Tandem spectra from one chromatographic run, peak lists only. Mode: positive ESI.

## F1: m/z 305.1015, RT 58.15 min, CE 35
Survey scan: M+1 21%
202.9807 [1000]

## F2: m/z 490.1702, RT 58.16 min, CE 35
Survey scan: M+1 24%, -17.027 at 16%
472.4023 [1000] 473.2280 [730] 471.4992 [551] 454.3282 [505] 432.3343 [373] 283.1684 [295] 272.1708 [251] 358.1133 [233] 309.0554 [227] 410.7709 [214]

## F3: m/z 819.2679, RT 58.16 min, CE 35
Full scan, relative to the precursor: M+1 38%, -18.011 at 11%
801.1443 [1000] 519.2047 [117] 271.1547 [70] 783.2875 [37] 787.3178 [25] 657.4283 [22] 535.1508 [20]

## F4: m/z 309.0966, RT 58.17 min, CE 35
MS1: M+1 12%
147.0044 [1000] 291.0935 [583] 213.1211 [465] 202.9320 [183] 165.0623 [64] 273.2563 [59] 217.0834 [44] 245.0824 [44] 199.0736 [43] 263.1565 [39]

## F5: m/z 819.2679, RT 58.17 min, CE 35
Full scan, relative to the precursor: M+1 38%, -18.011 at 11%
802.1783 [1000] 788.2264 [103] 271.0798 [73] 518.5754 [61] 519.2551 [53] 801.5423 [37] 520.0459 [33] 802.7890 [27] 572.1789 [25] 686.0807 [24]

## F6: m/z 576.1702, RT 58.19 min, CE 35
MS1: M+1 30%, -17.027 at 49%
394.9999 [1000] 558.3228 [170] 557.4128 [85] 255.0944 [57] 359.0085 [49] 236.9886 [29] 530.2563 [28]

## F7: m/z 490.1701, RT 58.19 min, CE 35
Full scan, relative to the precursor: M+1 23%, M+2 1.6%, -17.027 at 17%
473.2299 [1000] 472.1559 [938] 356.3477 [236] 272.1342 [203] 409.3900 [158] 475.4513 [158] 147.0477 [140] 408.7896 [140] 433.7000 [130] 366.9032 [109]

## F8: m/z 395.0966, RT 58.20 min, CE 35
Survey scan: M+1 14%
147.0551 [1000] 377.2450 [159] 291.0416 [124] 231.0966 [76] 119.0241 [47] 126.9911 [40] 165.0474 [39]

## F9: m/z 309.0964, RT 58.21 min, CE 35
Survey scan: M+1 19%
146.9821 [1000] 213.1392 [303] 291.0999 [286] 203.1183 [68] 165.0707 [53] 175.0891 [45] 251.1521 [33] 273.2028 [32] 300.2775 [22] 267.2535 [21]

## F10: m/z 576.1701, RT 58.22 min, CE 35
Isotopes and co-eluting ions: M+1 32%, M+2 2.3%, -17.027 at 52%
394.9965 [1000] 557.7126 [106] 558.4554 [77] 359.0024 [29] 559.1075 [23]

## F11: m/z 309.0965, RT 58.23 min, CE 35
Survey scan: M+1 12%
147.0165 [1000] 291.0488 [393] 213.0497 [242] 203.0948 [99] 165.0538 [50] 299.9703 [49] 119.1302 [32] 199.0944 [31] 273.0316 [30] 251.0559 [27]

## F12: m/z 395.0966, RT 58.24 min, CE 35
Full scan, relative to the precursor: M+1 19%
146.9252 [1000] 377.1719 [124] 291.0952 [121] 231.0863 [64] 119.0085 [50] 376.4306 [32] 164.9574 [29] 127.0421 [27] 212.8683 [20]

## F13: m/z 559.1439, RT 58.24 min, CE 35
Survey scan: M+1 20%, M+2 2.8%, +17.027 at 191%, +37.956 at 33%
541.6895 [1000] 513.2858 [669] 540.7534 [609] 522.0680 [416] 395.1448 [384] 468.7812 [333] 309.2105 [330] 434.9038 [317] 275.1193 [300] 245.0701 [287]

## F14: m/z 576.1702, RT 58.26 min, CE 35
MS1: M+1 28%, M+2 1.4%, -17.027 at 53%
395.0358 [1000] 557.5298 [128] 558.3381 [112] 358.9935 [57] 255.0583 [36] 494.2505 [23] 327.2461 [23]

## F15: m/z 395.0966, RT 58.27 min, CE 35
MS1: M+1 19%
146.9442 [1000] 377.0941 [184] 291.1283 [132] 231.0193 [62] 165.0190 [47] 119.0034 [43] 126.9771 [23]

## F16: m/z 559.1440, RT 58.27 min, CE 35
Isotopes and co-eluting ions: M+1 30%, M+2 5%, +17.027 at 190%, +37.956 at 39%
540.9070 [1000] 523.3895 [692] 513.1967 [383] 460.0673 [372] 437.3007 [364] 478.5444 [349] 469.2679 [344] 515.4083 [319] 426.7856 [294] 498.7145 [252]

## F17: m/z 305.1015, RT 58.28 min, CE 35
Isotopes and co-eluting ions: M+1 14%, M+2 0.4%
203.0753 [1000] 204.0187 [928]

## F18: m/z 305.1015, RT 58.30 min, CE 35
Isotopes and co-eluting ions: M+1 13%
203.0494 [1000] 204.0264 [640]

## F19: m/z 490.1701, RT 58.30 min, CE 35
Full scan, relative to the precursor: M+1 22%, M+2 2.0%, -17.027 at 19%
473.3039 [1000] 446.4389 [304] 410.0272 [279] 472.3759 [231] 448.2279 [146] 455.3181 [128] 425.0513 [121] 241.2428 [121] 313.1743 [117] 287.1315 [115]

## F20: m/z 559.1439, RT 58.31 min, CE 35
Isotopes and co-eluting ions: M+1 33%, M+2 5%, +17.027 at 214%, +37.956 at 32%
541.3578 [1000] 540.4185 [627] 477.6999 [494] 492.5673 [467] 513.0026 [327] 397.1833 [296] 311.1075 [253] 435.4586 [235] 411.6552 [202] 490.3892 [197]

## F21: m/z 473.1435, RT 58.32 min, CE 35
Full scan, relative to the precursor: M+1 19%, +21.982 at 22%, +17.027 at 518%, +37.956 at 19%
455.2588 [1000] 385.1565 [683] 445.3036 [551] 458.4746 [488] 427.0551 [422] 391.9446 [352] 414.1846 [352] 454.5338 [306] 370.2787 [297] 369.3011 [279]

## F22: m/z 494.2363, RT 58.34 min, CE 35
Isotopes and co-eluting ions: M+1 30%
476.2332 [1000] 272.0940 [282] 312.1888 [259] 387.1716 [199] 223.0088 [195] 475.5238 [181] 149.0004 [148] 353.2490 [123] 389.1626 [106] 458.1754 [100]

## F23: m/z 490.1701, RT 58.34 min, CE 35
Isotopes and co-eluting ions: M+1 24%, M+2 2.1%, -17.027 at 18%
473.0723 [1000] 361.2040 [111] 461.6509 [105] 256.0250 [102] 417.4897 [98] 297.1091 [92] 343.2146 [92] 391.2704 [77] 403.1751 [71] 438.2412 [62]

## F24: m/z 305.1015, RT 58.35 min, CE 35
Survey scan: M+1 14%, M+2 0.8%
203.0592 [1000] 204.0008 [717]

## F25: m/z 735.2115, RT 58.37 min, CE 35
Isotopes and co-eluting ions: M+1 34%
271.0044 [1000] 519.0879 [526] 649.0944 [69] 433.0831 [44] 487.2152 [35] 475.0172 [32] 501.1288 [23]

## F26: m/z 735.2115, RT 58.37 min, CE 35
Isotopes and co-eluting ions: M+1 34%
271.0778 [1000] 519.1453 [517] 272.0565 [223] 520.2285 [177] 649.1104 [71] 487.1640 [45] 433.1014 [35] 475.1377 [35] 650.0623 [30]

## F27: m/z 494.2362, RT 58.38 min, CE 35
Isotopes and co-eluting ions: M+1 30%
476.1468 [1000] 272.0662 [212] 312.1086 [209] 387.2697 [149] 223.0818 [140] 148.9912 [121] 353.1432 [118] 389.2374 [91] 458.2240 [84] 378.1973 [76]

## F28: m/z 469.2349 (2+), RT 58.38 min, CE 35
387.7891 [1000] 451.3642 [290] 773.9016 [258] 450.7335 [181] 441.3562 [171] 442.3686 [163] 262.2061 [127] 379.8429 [125] 774.5165 [121] 378.8438 [112]

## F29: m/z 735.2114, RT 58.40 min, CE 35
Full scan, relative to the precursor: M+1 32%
271.0903 [1000] 519.1050 [548] 649.0542 [83] 272.0833 [80] 520.0806 [70] 487.2265 [45] 433.0472 [37] 475.0900 [35]

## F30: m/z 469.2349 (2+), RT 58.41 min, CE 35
387.7779 [1000] 451.1105 [561] 459.6277 [525] 460.5319 [316] 409.0898 [257] 450.1098 [185] 441.8387 [182] 423.2056 [166] 542.4314 [142] 346.2281 [141]

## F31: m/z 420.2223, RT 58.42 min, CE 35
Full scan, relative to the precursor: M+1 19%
284.0616 [1000] 136.9820 [515] 249.0250 [356] 230.9059 [149] 319.0780 [124] 403.1064 [83] 367.2286 [82] 401.8221 [71] 154.0102 [67] 248.1303 [66]

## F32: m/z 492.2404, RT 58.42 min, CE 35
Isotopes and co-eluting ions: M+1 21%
474.1895 [1000] 270.0761 [247] 310.0720 [201] 385.1923 [174] 221.0492 [130] 149.1305 [123] 456.2017 [98] 353.1672 [94] 387.3570 [66] 202.0711 [64]

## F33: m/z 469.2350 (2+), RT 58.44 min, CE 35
450.9533 [1000] 387.6496 [544] 425.3727 [480] 411.0495 [332] 399.4177 [331] 367.2746 [323] 451.6028 [318] 388.6239 [296] 426.3296 [296] 415.4541 [262]

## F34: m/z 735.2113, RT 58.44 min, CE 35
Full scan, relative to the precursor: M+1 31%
271.1477 [1000] 272.0932 [648] 520.1401 [451] 521.0997 [401] 273.0573 [284] 519.0845 [202] 651.1823 [94] 650.0694 [62] 489.1679 [36] 488.2656 [36]

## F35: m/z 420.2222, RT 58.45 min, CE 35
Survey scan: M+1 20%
284.0309 [1000] 137.1095 [475] 230.8028 [134] 249.2451 [131] 402.4721 [127] 153.9232 [100] 319.1369 [78] 317.0089 [62] 126.9245 [57] 349.1718 [51]

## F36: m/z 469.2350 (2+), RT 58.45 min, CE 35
388.2603 [1000] 775.3974 [430] 451.2074 [234] 460.3170 [201] 263.0952 [124] 452.2257 [123] 379.3168 [80] 776.4518 [74] 543.3506 [73] 427.3827 [67]

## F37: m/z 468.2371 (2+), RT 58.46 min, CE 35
450.2375 [1000] 432.1765 [372] 414.3199 [310] 440.5430 [253] 358.4174 [221] 548.9389 [221] 436.0296 [212] 459.3592 [208] 363.5143 [189] 406.3156 [180]

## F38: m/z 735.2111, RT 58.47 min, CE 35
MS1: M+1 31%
271.0803 [1000] 272.1384 [765] 521.1019 [556] 520.1136 [455] 273.0844 [345] 519.1364 [212] 651.1115 [104] 650.2447 [75] 435.1078 [44] 488.2486 [40]

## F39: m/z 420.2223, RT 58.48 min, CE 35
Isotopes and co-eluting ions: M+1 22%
283.9859 [1000] 137.1080 [361] 249.2604 [103] 230.8848 [101] 402.0910 [88] 319.0807 [57] 266.1049 [54] 385.0117 [49] 403.1047 [48] 366.9782 [40]

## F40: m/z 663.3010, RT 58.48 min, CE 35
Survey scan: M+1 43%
631.2599 [1000] 506.3035 [161] 613.1453 [119] 448.2195 [115] 492.0244 [84] 627.1165 [78] 474.1089 [66] 595.2297 [47] 401.1273 [44] 645.3267 [38]

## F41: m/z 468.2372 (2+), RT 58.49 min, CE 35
450.2345 [1000] 405.3770 [456] 345.1722 [435] 390.4382 [357] 410.4750 [347] 420.1767 [321] 365.8940 [309] 178.9474 [306] 321.3270 [260] 318.5003 [232]

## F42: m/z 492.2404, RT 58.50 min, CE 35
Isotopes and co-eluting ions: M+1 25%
474.2083 [1000] 270.0625 [231] 310.0373 [176] 385.2224 [169] 221.1109 [143] 148.9720 [133] 456.3161 [89] 387.2907 [80] 353.0540 [78] 403.1782 [62]

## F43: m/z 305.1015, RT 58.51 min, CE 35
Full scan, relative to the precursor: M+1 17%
203.0129 [1000]

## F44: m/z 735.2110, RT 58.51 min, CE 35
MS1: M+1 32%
271.0474 [1000] 272.0663 [734] 521.1642 [521] 520.1222 [423] 273.1781 [344] 519.1080 [207] 651.1486 [93] 650.4025 [63] 435.1052 [52] 489.2219 [43]

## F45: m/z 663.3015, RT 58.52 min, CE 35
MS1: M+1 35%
631.2486 [1000] 506.1792 [179] 613.1435 [131] 448.1836 [109] 492.0497 [99] 474.2123 [66] 627.2426 [60] 595.2411 [49] 401.1962 [44] 587.2623 [41]

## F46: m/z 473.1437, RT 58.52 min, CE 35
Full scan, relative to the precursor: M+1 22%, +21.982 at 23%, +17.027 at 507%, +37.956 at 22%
455.1772 [1000] 403.4116 [375] 436.6502 [308] 445.1532 [291] 413.6570 [291] 271.2858 [272] 427.9911 [270] 424.7698 [239] 399.2002 [212] 430.4166 [208]

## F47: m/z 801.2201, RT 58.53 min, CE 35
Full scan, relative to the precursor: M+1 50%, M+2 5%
301.0530 [1000] 286.0577 [110] 271.0312 [95]

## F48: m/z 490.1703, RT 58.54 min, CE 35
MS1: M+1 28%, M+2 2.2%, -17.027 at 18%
472.1206 [1000] 473.2245 [550] 353.2430 [320] 436.1685 [245] 256.2504 [229] 462.5263 [222] 467.2481 [160] 454.3840 [133] 341.3694 [133] 431.7035 [111]

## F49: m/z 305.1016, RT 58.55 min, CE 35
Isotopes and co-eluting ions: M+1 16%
202.9644 [1000]

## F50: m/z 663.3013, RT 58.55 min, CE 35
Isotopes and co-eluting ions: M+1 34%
631.2386 [1000] 506.1684 [168] 613.2137 [118] 448.2020 [108] 492.2162 [71] 627.2170 [67] 474.2235 [64] 587.3018 [49] 645.2565 [45] 595.2705 [39]

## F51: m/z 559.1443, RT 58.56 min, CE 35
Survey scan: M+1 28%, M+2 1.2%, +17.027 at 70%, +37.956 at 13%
542.2714 [1000] 396.0393 [766] 215.2439 [271] 394.9630 [254] 231.0256 [208] 496.4627 [192] 397.7551 [178] 310.9009 [150] 438.3791 [147] 387.1297 [147]

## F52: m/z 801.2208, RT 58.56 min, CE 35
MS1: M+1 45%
301.0943 [1000] 286.1085 [92] 271.1683 [62] 639.0513 [24]

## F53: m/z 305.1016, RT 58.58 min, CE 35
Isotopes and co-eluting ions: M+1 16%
203.0162 [1000]

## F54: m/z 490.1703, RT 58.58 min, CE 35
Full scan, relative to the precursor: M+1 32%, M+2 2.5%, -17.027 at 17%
473.2321 [1000] 472.1914 [617] 428.3506 [113] 461.2791 [100] 455.2986 [94] 463.3443 [86] 256.2075 [83] 346.1051 [82] 409.0986 [79] 210.0770 [71]

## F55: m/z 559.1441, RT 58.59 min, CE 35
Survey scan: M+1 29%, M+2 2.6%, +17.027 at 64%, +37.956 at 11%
541.3746 [1000] 395.2799 [800] 396.1866 [688] 542.4039 [591] 391.0621 [389] 515.4426 [286] 467.7057 [257] 366.7590 [235] 516.2341 [224] 537.7253 [214]

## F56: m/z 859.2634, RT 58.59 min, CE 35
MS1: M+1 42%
519.1987 [1000] 271.0500 [617] 433.0849 [66] 611.2377 [49] 841.1674 [42] 520.3662 [24]

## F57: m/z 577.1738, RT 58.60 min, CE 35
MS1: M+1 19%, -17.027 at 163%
396.2795 [1000] 559.2570 [754] 394.8277 [642] 558.3643 [328] 560.1302 [167] 496.1147 [143] 195.1704 [117] 401.4832 [105] 544.0773 [93] 329.0121 [86]

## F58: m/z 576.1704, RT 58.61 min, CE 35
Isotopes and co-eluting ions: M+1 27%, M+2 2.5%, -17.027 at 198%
395.0139 [1000] 557.5616 [173] 394.4091 [119] 558.5545 [96] 454.8083 [45] 255.1858 [39] 556.8071 [35] 540.0418 [33] 515.5746 [26] 541.1465 [23]

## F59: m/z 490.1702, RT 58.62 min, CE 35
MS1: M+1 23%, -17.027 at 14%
473.1523 [1000] 472.1820 [405] 309.2108 [179] 454.3280 [173] 445.0510 [132] 343.2355 [99] 429.1215 [86] 414.3823 [81] 207.0827 [80] 269.1229 [70]

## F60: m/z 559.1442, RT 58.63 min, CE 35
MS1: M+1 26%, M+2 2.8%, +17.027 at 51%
396.0109 [1000] 541.2620 [531] 378.1773 [470] 542.3785 [367] 543.2696 [235] 515.2579 [212] 395.0445 [209] 478.9711 [198] 529.2242 [151] 237.0169 [146]

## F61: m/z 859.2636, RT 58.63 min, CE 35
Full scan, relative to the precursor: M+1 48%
519.0571 [1000] 271.0575 [687] 433.0527 [102] 611.2693 [69] 841.2661 [31]

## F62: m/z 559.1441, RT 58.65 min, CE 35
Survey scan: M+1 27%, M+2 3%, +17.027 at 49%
394.9451 [1000] 541.0689 [311] 231.0685 [192] 540.1191 [178] 376.9302 [131] 471.0222 [98] 468.3101 [78] 311.2414 [73] 503.0815 [72] 542.3267 [66]

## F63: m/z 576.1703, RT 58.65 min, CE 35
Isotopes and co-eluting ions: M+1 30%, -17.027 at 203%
395.1641 [1000] 558.4619 [149] 557.7364 [142] 394.4514 [78] 255.0565 [61] 359.2509 [42] 165.0275 [31] 540.5602 [29] 530.3248 [22]

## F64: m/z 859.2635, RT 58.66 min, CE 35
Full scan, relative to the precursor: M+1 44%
519.1167 [1000] 271.0566 [661] 433.0628 [75] 611.1536 [47] 520.1440 [24] 475.1534 [22] 313.1149 [21]

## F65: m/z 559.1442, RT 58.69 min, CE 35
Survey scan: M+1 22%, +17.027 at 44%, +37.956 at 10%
394.7717 [1000] 230.8657 [337] 541.3599 [219] 540.0833 [120] 376.9447 [104] 271.2173 [91] 397.3139 [91] 315.0245 [90] 328.9398 [81] 412.4523 [62]

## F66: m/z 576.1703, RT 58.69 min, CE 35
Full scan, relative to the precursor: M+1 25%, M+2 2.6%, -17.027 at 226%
395.0406 [1000] 557.6834 [111] 558.5942 [93] 255.0356 [82] 547.3862 [42] 541.2746 [34] 343.3150 [30] 495.2619 [29] 494.0018 [28] 473.9156 [25]

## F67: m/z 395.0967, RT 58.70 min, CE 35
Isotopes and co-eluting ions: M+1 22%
146.9962 [1000] 377.0816 [159] 291.0855 [138] 231.1427 [121] 118.9141 [49] 127.0473 [37] 165.0938 [32]

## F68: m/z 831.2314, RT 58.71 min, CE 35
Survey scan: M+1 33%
301.0992 [1000] 286.1208 [83]

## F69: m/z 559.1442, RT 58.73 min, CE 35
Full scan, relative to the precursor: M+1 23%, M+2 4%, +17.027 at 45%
395.0728 [1000] 231.0941 [340] 540.5147 [286] 376.8546 [200] 394.4529 [136] 513.2463 [124] 541.5069 [94] 255.1024 [76] 531.4545 [68] 271.0845 [68]

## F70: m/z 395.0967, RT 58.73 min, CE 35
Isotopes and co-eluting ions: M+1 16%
146.9355 [1000] 377.0478 [174] 231.0404 [120] 291.1645 [119] 118.9153 [47] 165.0073 [42] 126.9321 [25]

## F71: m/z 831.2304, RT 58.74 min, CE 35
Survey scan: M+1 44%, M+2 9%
301.0833 [1000] 286.1003 [78] 271.0795 [22]

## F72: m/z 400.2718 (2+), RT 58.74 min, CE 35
446.3118 [1000] 358.1347 [669] 490.2817 [666] 385.2119 [621] 147.0304 [445] 383.1164 [298] 341.3358 [203] 314.0667 [176] 190.9852 [164] 534.3387 [148]

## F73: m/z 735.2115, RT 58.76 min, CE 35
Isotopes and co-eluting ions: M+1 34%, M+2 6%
271.0708 [1000] 519.0838 [506] 649.0989 [70] 433.0516 [42] 487.2543 [37] 475.1010 [33]

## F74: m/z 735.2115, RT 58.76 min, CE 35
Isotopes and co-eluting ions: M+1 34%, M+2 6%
271.1208 [1000] 519.0754 [456] 272.2036 [268] 520.1034 [214] 649.1248 [61] 487.1683 [50] 433.0750 [39] 650.0699 [32] 475.1099 [28] 488.1691 [22]

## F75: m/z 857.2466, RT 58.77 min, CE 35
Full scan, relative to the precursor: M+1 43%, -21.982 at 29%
519.1495 [1000] 271.0960 [554] 839.2379 [81] 433.0522 [74] 609.2067 [59] 591.0457 [36]

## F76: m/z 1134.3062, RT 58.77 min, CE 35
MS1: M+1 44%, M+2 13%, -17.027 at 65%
971.1981 [1000] 854.8082 [755] 1116.3157 [724] 810.4962 [692] 687.3524 [629] 969.7921 [565] 648.9591 [406] 789.1381 [371] 990.9020 [351] 1064.0425 [216]

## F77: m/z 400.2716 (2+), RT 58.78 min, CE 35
446.2818 [1000] 490.2527 [819] 358.1652 [597] 147.0460 [464] 385.2421 [455] 383.1880 [318] 382.2864 [247] 314.1570 [211] 534.3333 [195] 341.2416 [192]

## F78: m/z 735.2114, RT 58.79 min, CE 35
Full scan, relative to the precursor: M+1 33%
271.0742 [1000] 519.0385 [532] 649.1575 [69] 487.1372 [49] 433.1535 [45] 475.0632 [36] 313.1668 [21]

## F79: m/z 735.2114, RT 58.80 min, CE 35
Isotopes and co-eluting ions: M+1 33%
271.0792 [1000] 519.1526 [432] 272.0426 [375] 520.1671 [281] 650.1429 [62] 487.1982 [48] 649.0494 [45] 433.0677 [40] 488.2790 [36] 475.1922 [29]

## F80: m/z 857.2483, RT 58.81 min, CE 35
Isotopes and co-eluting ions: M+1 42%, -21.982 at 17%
519.1561 [1000] 270.9938 [619] 839.0369 [79] 432.9716 [74] 609.1872 [65] 475.0770 [27] 313.0524 [24] 591.3608 [23]

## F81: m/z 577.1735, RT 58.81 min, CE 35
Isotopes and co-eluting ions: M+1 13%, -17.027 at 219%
396.0687 [1000] 558.8566 [905] 394.9304 [598] 540.9977 [234] 559.7408 [137] 371.4236 [114] 517.3000 [107] 532.3365 [102] 567.5446 [99] 305.3437 [72]

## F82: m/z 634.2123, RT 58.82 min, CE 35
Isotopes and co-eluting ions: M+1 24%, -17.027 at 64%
616.3300 [1000] 615.5645 [347] 509.2311 [173] 466.1770 [169] 452.6907 [152] 271.2237 [145] 588.3062 [141] 589.2884 [126] 508.2375 [125] 595.0444 [121]

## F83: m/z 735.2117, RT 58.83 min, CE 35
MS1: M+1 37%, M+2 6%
271.0411 [1000] 519.1219 [482] 272.1404 [364] 520.0858 [306] 649.0593 [62] 650.1579 [50] 433.1124 [41] 475.1027 [31] 487.2627 [26] 488.1983 [25]

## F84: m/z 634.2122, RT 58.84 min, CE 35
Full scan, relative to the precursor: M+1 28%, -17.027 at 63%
616.0555 [1000] 509.3311 [294] 587.8018 [254] 452.8420 [253] 598.0417 [238] 553.4343 [155] 518.4253 [134] 434.4265 [133] 574.4035 [125] 600.6982 [118]

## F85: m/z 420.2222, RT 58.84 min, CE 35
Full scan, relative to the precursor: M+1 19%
284.0968 [1000] 137.0335 [456] 248.8992 [376] 230.9253 [133] 154.0187 [99] 349.0940 [65] 402.2512 [63] 266.0509 [61] 245.0702 [55] 384.6983 [43]

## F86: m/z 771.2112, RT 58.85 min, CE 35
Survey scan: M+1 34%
271.0162 [1000] 301.0578 [96]

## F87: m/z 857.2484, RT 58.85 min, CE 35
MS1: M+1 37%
519.1634 [1000] 271.1123 [497] 839.1369 [111] 433.1461 [60] 609.3001 [37] 771.1781 [30] 475.2242 [24]

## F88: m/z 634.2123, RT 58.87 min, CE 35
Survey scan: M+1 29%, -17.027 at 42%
615.3590 [1000] 616.4627 [950] 452.7057 [347] 270.8759 [304] 434.7142 [282] 289.1164 [187] 600.6575 [157] 235.1346 [151] 597.3055 [150] 590.0165 [147]

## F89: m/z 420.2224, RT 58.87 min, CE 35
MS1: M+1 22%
284.0974 [1000] 248.9839 [653] 137.0416 [637] 230.7644 [212] 367.1017 [151] 401.8471 [112] 349.0290 [60] 212.1463 [59] 356.0434 [56] 373.8166 [44]

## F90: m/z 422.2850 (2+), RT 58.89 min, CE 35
446.2879 [1000] 490.3347 [869] 402.1881 [821] 534.3996 [380] 146.9577 [283] 358.1802 [263] 429.3721 [125] 297.1736 [116] 336.9239 [100] 314.1680 [95]

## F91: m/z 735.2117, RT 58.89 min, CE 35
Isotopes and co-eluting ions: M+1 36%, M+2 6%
271.0175 [1000] 272.1348 [479] 521.1700 [424] 520.1861 [317] 519.1138 [176] 272.9966 [153] 719.2850 [121] 488.8990 [95] 718.5941 [80] 605.0864 [70]

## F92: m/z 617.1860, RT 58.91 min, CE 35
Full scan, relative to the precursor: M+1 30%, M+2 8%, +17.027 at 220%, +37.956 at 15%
599.2856 [1000] 573.3594 [542] 585.1778 [143] 600.1395 [102] 571.2862 [94] 596.6949 [84] 555.2167 [80] 534.3011 [79] 464.2762 [75] 422.2398 [72]

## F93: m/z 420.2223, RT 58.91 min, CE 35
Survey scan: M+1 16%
284.0212 [1000] 137.0854 [686] 248.9584 [616] 402.2380 [276] 230.9333 [209] 153.9534 [140] 384.9642 [105] 403.3412 [86] 366.8665 [74] 357.1900 [64]

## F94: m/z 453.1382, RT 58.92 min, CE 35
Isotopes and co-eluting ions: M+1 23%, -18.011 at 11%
147.0602 [1000] 434.9977 [513] 351.0413 [362] 309.1232 [169] 291.1705 [141] 231.0137 [119] 271.0644 [109] 254.9622 [64] 209.0279 [50] 252.2397 [44]

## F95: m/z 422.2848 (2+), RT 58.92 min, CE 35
446.3366 [1000] 490.2103 [958] 402.3127 [698] 534.3522 [620] 147.0689 [373] 358.2324 [282] 297.2020 [137] 314.1364 [120] 380.9244 [117] 578.2126 [110]

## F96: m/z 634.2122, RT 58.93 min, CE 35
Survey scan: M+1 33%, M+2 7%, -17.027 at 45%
617.1617 [1000] 591.1255 [641] 553.7626 [161] 270.9614 [136] 255.0839 [131] 503.1085 [130] 556.7080 [113] 560.7449 [109] 424.1561 [104] 325.2239 [100]

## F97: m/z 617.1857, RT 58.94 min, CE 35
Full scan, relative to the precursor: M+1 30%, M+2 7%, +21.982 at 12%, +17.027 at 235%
599.2911 [1000] 573.1736 [429] 589.2373 [128] 605.0151 [123] 411.3823 [108] 519.9091 [104] 555.2066 [104] 359.1267 [96] 597.8205 [88] 485.3521 [84]

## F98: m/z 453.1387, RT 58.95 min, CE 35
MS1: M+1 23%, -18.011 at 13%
146.9410 [1000] 435.2149 [640] 351.0685 [335] 291.1685 [227] 309.1182 [184] 416.9530 [141] 271.0962 [129] 255.0665 [123] 230.9225 [120] 288.9361 [69]

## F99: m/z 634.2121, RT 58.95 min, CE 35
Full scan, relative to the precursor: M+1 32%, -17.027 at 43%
617.1546 [1000] 591.0687 [522] 503.1581 [301] 317.1484 [216] 255.0692 [195] 603.2400 [186] 598.6815 [168] 554.1922 [133] 454.1801 [124] 600.7261 [118]

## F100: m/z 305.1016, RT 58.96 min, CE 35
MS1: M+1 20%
202.9980 [1000]

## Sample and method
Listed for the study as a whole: Petroselinum crispum, blank sample
MS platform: LTQ-FT (Thermo Fisher Scientific)
Sample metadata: cultivar: Paramount; tissue: shoot; treatment: greenhouse grown, 34S labeled
Study: LC-MS analysis of parsley
